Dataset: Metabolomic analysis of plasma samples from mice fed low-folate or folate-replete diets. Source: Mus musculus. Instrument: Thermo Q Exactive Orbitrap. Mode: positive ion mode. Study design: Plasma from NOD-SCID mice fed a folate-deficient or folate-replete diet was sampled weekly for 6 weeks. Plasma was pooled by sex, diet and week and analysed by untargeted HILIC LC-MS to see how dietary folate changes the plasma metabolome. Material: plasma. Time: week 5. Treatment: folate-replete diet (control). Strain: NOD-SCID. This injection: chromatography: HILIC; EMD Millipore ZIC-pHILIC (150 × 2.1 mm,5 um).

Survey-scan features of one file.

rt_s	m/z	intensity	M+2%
94	795.571	3.4e5	-
94	701.509	3.4e5	-
94	754.536	3.3e5	-
94	716.521	3.3e5	-
94	632.523	2.9e5	-
95	549.417	5.9e5	-
95	790.573	5.9e5	-
95	184.070	5.3e5	-
95	759.116	4.6e5	-
95	794.566	4.2e5	-
95	778.536	3.5e5	-
95	880.570	3.5e5	-
95	778.571	2.9e5	-
95	790.537	2.6e5	-
95	195.641	2.0e5	-
96	430.380	5.7e5	-
96	92.509	5.4e5	-
96	371.101	5.2e5	-
96	685.202	4.4e5	-
96	520.395	4.3e5	-
96	92.731	4.2e5	-
96	769.556	4.1e5	-
96	610.539	2.9e5	-
96	635.543	2.8e5	-
96	92.620	2.8e5	-
96	554.175	2.7e5	-
96	776.557	2.3e5	-
96	748.577	2.3e5	-
96	226.180	2.2e5	-
96	121.966	2.1e5	-
96	81.394	2.0e5	-
97	89.953	5.7e5	-
97	824.614	5.3e5	-
97	189.641	4.8e5	-
97	822.595	4.6e5	-
97	684.201	4.3e5	-
97	861.616	4.1e5	-
97	90.176	3.3e5	-
97	743.542	3.2e5	-
97	818.567	2.7e5	-
